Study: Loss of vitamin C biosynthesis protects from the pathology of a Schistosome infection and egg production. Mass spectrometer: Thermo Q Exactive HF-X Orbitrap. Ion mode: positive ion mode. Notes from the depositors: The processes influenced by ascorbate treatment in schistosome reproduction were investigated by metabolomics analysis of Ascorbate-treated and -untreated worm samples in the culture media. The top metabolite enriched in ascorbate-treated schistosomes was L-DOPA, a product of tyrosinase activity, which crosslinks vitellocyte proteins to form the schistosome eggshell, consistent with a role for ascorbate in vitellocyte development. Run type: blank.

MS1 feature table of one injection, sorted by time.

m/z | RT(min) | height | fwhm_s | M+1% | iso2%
235.118 | 1.34 | 9.8e5 | 8 | - | -
218.138 | 1.34 | 8.6e5 | 5 | - | -
126.055 | 1.34 | 5.9e5 | 24 | - | -
90.055 | 1.34 | 4.5e5 | 48 | - | -
339.289 | 1.34 | 4.1e5 | 6 | - | -
445.232 | 1.36 | 1.3e6 | 23 | - | -
125.071 | 1.36 | 7.7e5 | 7 | - | -
316.216 | 1.36 | 6.7e5 | 9 | - | -
199.107 | 1.36 | 4.1e5 | 27 | - | -
213.123 | 1.36 | 4.0e5 | 11 | - | -
185.092 | 1.36 | 4.0e5 | 8 | - | -
75.044 | 1.36 | 2.4e5 | 10 | - | -
225.184 | 1.36 | 1.8e5 | 8 | - | -
250.050 | 1.38 | 1.1e6 | 12 | - | -
445.118 | 1.38 | 6.3e5 | 5 | - | -
149.023 | 1.38 | 5.6e5 | 14 | - | -
429.087 | 1.38 | 2.3e5 | 17 | - | -
701.408 | 1.38 | 1.9e5 | 16 | - | -
213.112 | 1.38 | 1.6e5 | 14 | - | -
684.200 | 1.38 | 1.4e5 | 7 | - | -
150.112 | 1.40 | 3.5e5 | 14 | - | -
232.190 | 1.40 | 2.7e5 | 10 | - | -
345.130 | 1.40 | 2.6e5 | 17 | - | -
469.443 | 1.40 | 2.1e5 | 12 | - | -
427.279 | 1.40 | 1.8e5 | 50 | - | -
238.138 | 1.40 | 1.7e5 | 15 | - | -
282.203 | 1.40 | 1.4e5 | 8 | - | -
125.107 | 1.42 | 2.8e5 | 16 | - | -
167.143 | 1.42 | 2.3e5 | 6 | - | -
299.257 | 1.42 | 1.9e5 | 7 | - | -
370.367 | 1.42 | 1.9e5 | 15 | - | -
331.194 | 1.42 | 1.5e5 | 9 | - | -
258.206 | 1.42 | 1.4e5 | 14 | - | -
124.075 | 1.42 | 1.1e5 | 9 | - | -
186.123 | 1.44 | 9.0e5 | 14 | 21 | -
112.086 | 1.44 | 6.2e5 | 10 | - | -
462.144 | 1.44 | 5.5e5 | 28 | - | -
76.039 | 1.44 | 2.7e5 | 8 | - | -
152.107 | 1.44 | 2.4e5 | 7 | - | -
136.021 | 1.44 | 2.3e5 | 26 | - | -
203.007 | 1.44 | 2.2e5 | 19 | - | -
250.177 | 1.44 | 2.1e5 | 11 | - | -
74.097 | 1.46 | 2.5e5 | 6 | - | -
143.081 | 1.46 | 1.4e5 | 41 | - | -
77.815 | 1.46 | 1.1e5 | 18 | - | -
229.143 | 1.46 | 1.1e5 | 16 | - | -
271.114 | 1.46 | 1.0e5 | 7 | - | -
353.115 | 1.48 | 4.1e5 | 13 | - | -
144.927 | 1.48 | 3.3e5 | 11 | - | -
198.087 | 1.48 | 3.3e5 | 8 | - | -
675.259 | 1.48 | 2.6e5 | 17 | - | -
182.029 | 1.48 | 1.9e5 | 16 | - | -
313.161 | 1.48 | 1.9e5 | 17 | - | -
296.294 | 1.49 | 1.8e5 | 11 | - | -
358.221 | 1.49 | 1.5e5 | 10 | - | -
194.117 | 1.49 | 1.4e5 | 6 | - | -
236.149 | 1.49 | 1.2e5 | 8 | - | -
721.505 | 1.51 | 4.5e5 | 22 | - | -
446.235 | 1.51 | 3.9e5 | 19 | - | -
170.128 | 1.51 | 3.1e5 | 24 | - | -
245.081 | 1.51 | 2.9e5 | 11 | - | -
152.047 | 1.51 | 2.2e5 | 11 | - | -
708.510 | 1.51 | 2.2e5 | 16 | - | -
463.146 | 1.51 | 1.9e5 | 38 | - | -
695.356 | 1.51 | 1.5e5 | 7 | - | -
360.218 | 1.51 | 1.4e5 | 17 | - | -
344.205 | 1.51 | 1.2e5 | 8 | - | -
247.097 | 1.53 | 2.4e5 | 16 | - | -
97.076 | 1.53 | 1.9e5 | 28 | - | -
433.240 | 1.53 | 1.8e5 | 18 | - | -
168.138 | 1.53 | 1.4e5 | 15 | - | -
194.116 | 1.53 | 1.3e5 | 7 | - | -
118.065 | 1.55 | 8.2e5 | 14 | - | -
128.953 | 1.55 | 2.9e5 | 30 | - | -
316.108 | 1.55 | 2.2e5 | 13 | - | -
313.142 | 1.55 | 2.1e5 | 23 | - | -
583.475 | 1.55 | 2.0e5 | 10 | - | -
127.086 | 1.55 | 1.4e5 | 18 | - | -
177.127 | 1.55 | 1.4e5 | 15 | - | -
107.060 | 1.55 | 1.4e5 | 21 | - | -
166.090 | 1.55 | 1.1e5 | 8 | - | -
108.044 | 1.55 | 9.7e4 | 5 | - | -
287.088 | 1.55 | 8.6e4 | 8 | - | -
391.283 | 1.55 | 7.3e4 | 8 | - | -
332.330 | 1.57 | 4.1e5 | 6 | - | -
165.050 | 1.57 | 2.7e5 | 23 | - | -
568.455 | 1.57 | 2.6e5 | 17 | - | -
304.299 | 1.57 | 2.0e5 | 11 | - | -
355.069 | 1.57 | 1.8e5 | 19 | - | -
172.152 | 1.57 | 1.8e5 | 39 | - | -
685.433 | 1.57 | 1.7e5 | 10 | - | -
137.059 | 1.57 | 1.1e5 | 13 | - | -
159.112 | 1.59 | 1.3e5 | 9 | - | -
490.262 | 1.59 | 1.2e5 | 11 | - | -
239.127 | 1.59 | 9.9e4 | 7 | - | -
74.060 | 1.61 | 2.7e5 | 8 | - | -
446.119 | 1.61 | 2.1e5 | 22 | - | -
188.091 | 1.61 | 9.0e4 | 11 | - | -
316.225 | 1.63 | 2.8e5 | 19 | - | -
419.314 | 1.63 | 1.5e5 | 19 | - | -
267.195 | 1.63 | 9.8e4 | 7 | - | -
77.804 | 1.63 | 8.3e4 | 17 | - | -
206.991 | 1.63 | 8.2e4 | 6 | - | -
239.078 | 1.65 | 4.7e5 | 22 | - | -
315.109 | 1.65 | 1.0e5 | 7 | - | -
219.137 | 1.65 | 9.4e4 | 7 | - | -
114.055 | 1.65 | 8.9e4 | 14 | - | -
166.126 | 1.65 | 8.2e4 | 10 | - | -
204.994 | 1.67 | 1.4e5 | 23 | - | -
114.073 | 1.67 | 1.0e5 | 25 | - | -
221.084 | 1.67 | 9.7e4 | 22 | - | -
430.087 | 1.67 | 9.3e4 | 10 | - | -
190.143 | 1.67 | 6.5e4 | 7 | - | -
72.044 | 1.68 | 1.1e5 | 11 | - | -
251.102 | 1.68 | 1.0e5 | 17 | - | -
272.149 | 1.68 | 8.9e4 | 9 | - | -
82.052 | 1.68 | 7.6e4 | 11 | - | -
237.111 | 1.70 | 9.2e4 | 39 | - | -
316.110 | 1.70 | 7.3e4 | 9 | - | -
118.088 | 1.72 | 1.2e5 | 6 | - | -
141.065 | 1.72 | 1.1e5 | 17 | - | -
322.077 | 1.72 | 8.6e4 | 8 | - | -
385.152 | 1.72 | 8.4e4 | 17 | - | -
199.055 | 1.74 | 1.1e5 | 38 | - | -
162.076 | 1.76 | 5.6e5 | 28 | - | -
227.102 | 1.76 | 1.1e5 | 13 | - | -
70.065 | 1.76 | 1.1e5 | 10 | - | -
215.102 | 1.78 | 6.1e5 | 30 | - | -
226.083 | 1.78 | 2.0e5 | 28 | - | -
261.109 | 1.78 | 1.7e5 | 16 | - | -
318.218 | 1.78 | 1.7e5 | 9 | - | -
212.068 | 1.78 | 1.1e5 | 14 | - | -
377.190 | 1.78 | 8.7e4 | 10 | - | -
236.148 | 1.78 | 6.7e4 | 8 | - | -
418.221 | 1.80 | 1.2e5 | 13 | - | -
137.070 | 1.82 | 1.3e5 | 41 | - | -
291.252 | 1.82 | 1.1e5 | 7 | - | -
78.956 | 1.84 | 3.7e5 | 8 | - | -
194.116 | 1.84 | 1.5e5 | 7 | - | -
218.981 | 1.84 | 1.3e5 | 16 | - | -
165.127 | 1.84 | 9.8e4 | 16 | - | -
229.118 | 1.84 | 9.6e4 | 13 | - | -
104.992 | 1.86 | 3.2e5 | 13 | - | -
195.087 | 1.86 | 2.5e5 | 60 | - | -
639.309 | 1.86 | 2.4e5 | 9 | - | -
409.174 | 1.86 | 2.0e5 | 11 | - | -
80.948 | 1.86 | 2.0e5 | 13 | - | -
128.102 | 1.86 | 2.0e5 | 22 | - | -
675.258 | 1.86 | 1.8e5 | 6 | - | -
140.069 | 1.86 | 1.6e5 | 5 | - | -
128.098 | 1.86 | 1.3e5 | 27 | - | -
634.449 | 1.86 | 9.1e4 | 15 | - | -
425.155 | 1.87 | 3.7e5 | 8 | 27 | -
212.089 | 1.87 | 2.4e5 | 9 | - | -
445.163 | 1.87 | 1.8e5 | 16 | - | -
685.432 | 1.87 | 1.7e5 | 6 | - | -
206.024 | 1.87 | 1.5e5 | 7 | - | -
610.183 | 1.87 | 1.4e5 | 15 | - | -
124.039 | 1.87 | 1.2e5 | 27 | - | -
536.164 | 1.87 | 1.2e5 | 43 | - | -
656.336 | 1.87 | 9.4e4 | 8 | - | -
172.116 | 1.87 | 8.2e4 | 8 | - | -
243.182 | 1.89 | 5.9e5 | 33 | - | -
122.096 | 1.89 | 4.4e5 | 26 | - | -
388.195 | 1.89 | 3.5e5 | 22 | - | -
300.198 | 1.89 | 2.7e5 | 14 | 54 | -
331.129 | 1.89 | 2.7e5 | 8 | - | -
225.386 | 1.89 | 2.6e5 | 8 | - | -
342.336 | 1.89 | 1.9e5 | 14 | - | -
199.001 | 1.89 | 1.8e5 | 9 | - | -
357.213 | 1.89 | 1.3e5 | 9 | - | -
404.219 | 1.89 | 1.1e5 | 27 | - | -
98.919 | 1.89 | 7.6e4 | 16 | - | -
130.159 | 1.91 | 1.3e6 | 40 | - | -
122.081 | 1.91 | 1.2e6 | 26 | - | -
104.070 | 1.91 | 1.0e6 | 17 | - | -
156.042 | 1.91 | 8.9e5 | 7 | - | -
140.068 | 1.91 | 8.2e5 | 8 | - | -
146.117 | 1.91 | 4.3e5 | 10 | - | -
156.138 | 1.91 | 3.7e5 | 25 | - | -
245.135 | 1.91 | 3.7e5 | 6 | - | -
96.922 | 1.91 | 2.9e5 | 13 | - | -
441.129 | 1.91 | 2.9e5 | 20 | - | -
235.080 | 1.91 | 2.2e5 | 13 | - | -
167.154 | 1.91 | 2.1e5 | 15 | - | -
185.172 | 1.91 | 2.1e5 | 19 | - | -
441.150 | 1.91 | 2.1e5 | 10 | - | -
112.895 | 1.91 | 2.0e5 | 11 | - | -
186.055 | 1.91 | 2.0e5 | 10 | - | -
304.299 | 1.91 | 1.9e5 | 17 | - | -
219.133 | 1.91 | 1.8e5 | 14 | - | -
199.131 | 1.91 | 1.7e5 | 16 | - | -
168.138 | 1.91 | 1.7e5 | 6 | - | -
184.133 | 1.91 | 1.5e5 | 19 | - | -
129.103 | 1.91 | 1.4e5 | 10 | - | -
190.050 | 1.91 | 1.3e5 | 25 | - | -
132.080 | 1.91 | 1.2e5 | 35 | - | -
310.200 | 1.91 | 1.1e5 | 9 | - | -
296.294 | 1.91 | 8.6e4 | 15 | - | -
123.080 | 1.93 | 5.3e5 | 16 | - | -
423.181 | 1.93 | 4.9e5 | 24 | - | -
420.200 | 1.93 | 2.4e5 | 17 | - | -
83.049 | 1.93 | 1.6e5 | 20 | - | -
94.929 | 1.93 | 1.6e5 | 24 | - | -
120.966 | 1.93 | 1.5e5 | 9 | - | -
216.159 | 1.93 | 1.4e5 | 18 | - | -
476.305 | 1.93 | 1.1e5 | 13 | - | -
228.232 | 1.93 | 9.5e4 | 11 | - | -
225.387 | 1.95 | 1.7e5 | 17 | - | -
189.123 | 1.95 | 1.7e5 | 11 | - | -
201.086 | 1.95 | 1.3e5 | 19 | - | -
446.119 | 1.95 | 9.2e4 | 22 | - | -
212.039 | 1.97 | 1.8e5 | 15 | - | -
165.050 | 1.97 | 1.3e5 | 13 | - | -
526.430 | 1.97 | 9.9e4 | 30 | - | -
198.148 | 1.97 | 9.3e4 | 25 | - | -
344.206 | 1.97 | 8.6e4 | 15 | - | -
176.070 | 1.97 | 8.2e4 | 9 | - | -
300.288 | 1.97 | 7.0e4 | 13 | - | -
212.164 | 1.97 | 6.5e4 | 10 | - | -
403.173 | 1.99 | 2.2e5 | 22 | - | -
141.110 | 1.99 | 1.9e5 | 25 | - | -
179.063 | 1.99 | 1.7e5 | 20 | - | -
179.081 | 1.99 | 1.6e5 | 9 | - | -
128.113 | 1.99 | 1.4e5 | 19 | - | -
84.911 | 1.99 | 1.0e5 | 13 | - | -
170.153 | 1.99 | 9.4e4 | 14 | - | -
149.132 | 1.99 | 8.9e4 | 19 | - | -
77.873 | 1.99 | 6.7e4 | 32 | - | -
77.839 | 1.99 | 6.5e4 | 15 | - | -
128.080 | 2.01 | 5.0e5 | 15 | - | -
401.158 | 2.01 | 3.8e5 | 27 | - | -
128.134 | 2.01 | 3.3e5 | 16 | - | -
212.200 | 2.01 | 1.8e5 | 16 | - | -
256.175 | 2.01 | 1.4e5 | 8 | - | -
194.117 | 2.01 | 1.3e5 | 14 | - | -
426.429 | 2.01 | 1.3e5 | 18 | - | -
213.123 | 2.01 | 1.2e5 | 10 | - | -
87.100 | 2.01 | 1.0e5 | 17 | - | -
139.987 | 2.01 | 9.6e4 | 28 | - | -
88.021 | 2.01 | 9.3e4 | 31 | - | -
385.163 | 2.01 | 9.2e4 | 19 | - | -
160.042 | 2.01 | 8.7e4 | 14 | - | -
92.057 | 2.01 | 8.6e4 | 30 | - | -
103.094 | 2.01 | 7.7e4 | 18 | - | -
114.066 | 2.03 | 7.6e5 | 50 | - | -
244.034 | 2.03 | 1.7e5 | 40 | - | -
332.330 | 2.03 | 1.7e5 | 26 | - | -
213.094 | 2.03 | 1.5e5 | 27 | - | -
186.112 | 2.03 | 1.4e5 | 17 | - | -
209.012 | 2.03 | 1.2e5 | 43 | - | -
269.174 | 2.03 | 1.0e5 | 42 | - | -
212.085 | 2.03 | 8.6e4 | 10 | - | -
370.366 | 2.05 | 2.3e5 | 28 | - | -
388.252 | 2.05 | 1.4e5 | 24 | - | -
124.075 | 2.05 | 1.3e5 | 8 | - | -
283.174 | 2.05 | 1.0e5 | 28 | - | -
99.091 | 2.05 | 8.0e4 | 9 | - | -
252.048 | 2.05 | 6.4e4 | 13 | - | -
207.142 | 2.05 | 6.1e4 | 11 | - | -
186.148 | 2.06 | 3.4e5 | 24 | - | -
207.017 | 2.06 | 3.4e5 | 40 | - | -
193.001 | 2.06 | 2.0e5 | 46 | - | -
226.216 | 2.06 | 1.3e5 | 17 | - | -
758.566 | 2.06 | 1.2e5 | 30 | - | -
233.149 | 2.06 | 9.4e4 | 13 | - | -
328.320 | 2.06 | 8.5e4 | 40 | - | -
222.052 | 2.08 | 8.6e5 | 36 | - | -
167.089 | 2.08 | 6.2e5 | 22 | - | -
212.101 | 2.08 | 3.9e5 | 33 | - | -
239.105 | 2.08 | 3.5e5 | 27 | - | -
416.226 | 2.08 | 3.4e5 | 28 | - | -
155.154 | 2.08 | 2.9e5 | 13 | - | -
419.168 | 2.08 | 2.3e5 | 25 | - | -
212.152 | 2.08 | 2.1e5 | 19 | - | -
192.138 | 2.08 | 1.5e5 | 23 | - | -
82.052 | 2.08 | 1.2e5 | 30 | - | -
460.149 | 2.08 | 9.8e4 | 40 | - | -
182.190 | 2.08 | 9.7e4 | 37 | - | -
139.075 | 2.08 | 9.3e4 | 32 | - | -
196.126 | 2.08 | 9.1e4 | 14 | - | -
229.140 | 2.08 | 8.3e4 | 13 | - | -
457.275 | 2.08 | 8.2e4 | 5 | - | -
358.221 | 2.08 | 8.0e4 | 10 | - | -
402.162 | 2.08 | 7.3e4 | 15 | - | -
95.049 | 2.08 | 6.5e4 | 8 | - | -
421.202 | 2.08 | 5.8e4 | 10 | - | -
171.138 | 2.08 | 5.6e4 | 8 | - | -
100.112 | 2.10 | 3.7e5 | 24 | - | -
118.065 | 2.10 | 3.3e5 | 11 | - | -
354.284 | 2.10 | 3.3e5 | 44 | - | -
160.133 | 2.10 | 3.1e5 | 19 | - | -
496.338 | 2.10 | 2.0e5 | 19 | - | -
206.024 | 2.10 | 1.3e5 | 17 | - | -
344.227 | 2.10 | 1.3e5 | 48 | - | -
244.227 | 2.10 | 1.2e5 | 26 | - | -
130.113 | 2.10 | 1.1e5 | 27 | - | -
136.061 | 2.12 | 2.6e5 | 43 | - | -
458.345 | 2.12 | 2.1e5 | 24 | - | -
87.091 | 2.12 | 1.2e5 | 17 | - | -
168.068 | 2.14 | 1.9e5 | 31 | - | -
429.087 | 2.14 | 1.2e5 | 37 | - | -
131.162 | 2.14 | 1.0e5 | 10 | - | -
209.157 | 2.14 | 8.5e4 | 9 | - | -
200.164 | 2.14 | 8.4e4 | 32 | - | -
194.117 | 2.14 | 6.6e4 | 14 | - | -
212.098 | 2.16 | 3.9e5 | 21 | - | -
221.083 | 2.16 | 1.2e5 | 6 | - | -
258.242 | 2.16 | 7.2e4 | 22 | - | -
212.089 | 2.18 | 1.6e5 | 7 | - | -
701.408 | 2.18 | 1.2e5 | 11 | - | -
367.143 | 2.18 | 8.4e4 | 8 | - | -
445.163 | 2.18 | 7.6e4 | 21 | - | -
153.127 | 2.18 | 7.6e4 | 9 | - | -
206.991 | 2.18 | 7.2e4 | 15 | - | -
165.091 | 2.18 | 6.2e4 | 13 | - | -
521.334 | 2.18 | 5.9e4 | 5 | - | -
255.231 | 2.18 | 5.7e4 | 11 | - | -
137.132 | 2.18 | 5.6e4 | 7 | - | -
316.221 | 2.18 | 5.5e4 | 14 | - | -
113.107 | 2.20 | 1.2e5 | 31 | - | -
250.987 | 2.20 | 1.1e5 | 10 | - | -
678.474 | 2.20 | 9.4e4 | 9 | - | -
372.101 | 2.20 | 7.8e4 | 18 | - | -
228.231 | 2.20 | 7.6e4 | 25 | - | -
268.126 | 2.20 | 5.2e4 | 7 | - | -
414.319 | 2.22 | 2.3e5 | 11 | - | -
546.398 | 2.22 | 1.9e5 | 46 | - | -
243.684 | 2.22 | 1.9e5 | 10 | - | -
383.216 | 2.22 | 1.4e5 | 6 | - | -
300.288 | 2.22 | 1.3e5 | 13 | - | -
194.084 | 2.22 | 1.3e5 | 7 | - | -
274.273 | 2.22 | 1.2e5 | 35 | - | -
698.252 | 2.22 | 1.1e5 | 55 | - | -
585.336 | 2.22 | 1.0e5 | 37 | - | -
476.304 | 2.22 | 9.7e4 | 15 | - | -
531.406 | 2.22 | 9.2e4 | 14 | - | -
396.330 | 2.22 | 8.0e4 | 21 | - | -
267.195 | 2.22 | 7.9e4 | 13 | - | -
211.169 | 2.22 | 7.2e4 | 16 | - | -
133.086 | 2.22 | 7.0e4 | 9 | - | -
89.107 | 2.22 | 6.5e4 | 10 | - | -
344.206 | 2.22 | 6.3e4 | 6 | - | -
356.351 | 2.22 | 5.5e4 | 10 | - | -
140.068 | 2.24 | 7.2e5 | 7 | - | -
173.078 | 2.24 | 3.2e5 | 23 | - | -
482.403 | 2.24 | 1.2e5 | 24 | - | -
126.055 | 2.24 | 1.0e5 | 5 | - | -
102.055 | 2.24 | 1.0e5 | 30 | - | -
278.185 | 2.24 | 1.0e5 | 11 | - | -
193.162 | 2.24 | 8.8e4 | 8 | - | -
213.094 | 2.24 | 7.1e4 | 29 | - | -
432.279 | 2.24 | 6.9e4 | 13 | - | -
468.388 | 2.24 | 6.2e4 | 15 | - | -
169.133 | 2.24 | 5.8e4 | 9 | - | -
151.096 | 2.25 | 6.5e5 | 26 | - | -
172.096 | 2.25 | 9.1e4 | 21 | - | -
189.052 | 2.25 | 7.6e4 | 25 | - | -
639.308 | 2.25 | 7.5e4 | 34 | - | -
183.101 | 2.25 | 7.4e4 | 17 | - | -
441.412 | 2.25 | 5.8e4 | 17 | - | -
143.081 | 2.27 | 9.4e4 | 14 | - | -
128.111 | 2.27 | 9.4e4 | 6 | - | -
80.948 | 2.27 | 7.7e4 | 17 | - | -
165.078 | 2.27 | 7.4e4 | 13 | - | -
282.279 | 2.27 | 4.8e4 | 7 | - | -
168.122 | 2.29 | 3.3e5 | 27 | - | -
117.102 | 2.29 | 1.5e5 | 37 | - | -
142.086 | 2.31 | 1.1e5 | 11 | - | -
182.153 | 2.31 | 8.7e4 | 15 | - | -
110.104 | 2.31 | 8.3e4 | 11 | - | -
106.086 | 2.31 | 8.2e4 | 19 | - | -
584.470 | 2.31 | 5.6e4 | 9 | - | -
188.164 | 2.33 | 1.3e5 | 34 | - | -
291.252 | 2.33 | 7.8e4 | 14 | - | -
112.050 | 2.33 | 6.3e4 | 14 | - | -
154.086 | 2.33 | 4.9e4 | 9 | - | -
174.148 | 2.35 | 6.4e5 | 33 | - | -
156.042 | 2.35 | 3.7e5 | 9 | - | -
570.456 | 2.35 | 9.6e4 | 27 | - | -
362.758 | 2.35 | 8.5e4 | 15 | - | -
463.145 | 2.35 | 8.0e4 | 22 | - | -
297.241 | 2.35 | 6.9e4 | 15 | - | -
759.570 | 2.35 | 6.9e4 | 27 | - | -
374.216 | 2.35 | 6.0e4 | 16 | - | -
73.065 | 2.35 | 5.7e4 | 15 | - | -
503.375 | 2.35 | 5.6e4 | 6 | - | -
469.443 | 2.35 | 4.7e4 | 9 | - | -
327.200 | 2.35 | 4.5e4 | 19 | - | -
144.102 | 2.37 | 5.9e5 | 23 | - | -
212.150 | 2.37 | 1.1e5 | 11 | - | -
144.138 | 2.37 | 9.2e4 | 29 | - | -
168.065 | 2.37 | 9.0e4 | 41 | - | -
130.122 | 2.37 | 8.6e4 | 16 | - | -
108.057 | 2.37 | 7.5e4 | 16 | - | -
547.402 | 2.37 | 7.3e4 | 8 | - | -
192.159 | 2.39 | 6.7e5 | 42 | - | -
162.112 | 2.39 | 5.8e5 | 27 | - | -
176.127 | 2.39 | 4.5e5 | 22 | - | -
158.153 | 2.39 | 2.6e5 | 54 | - | -
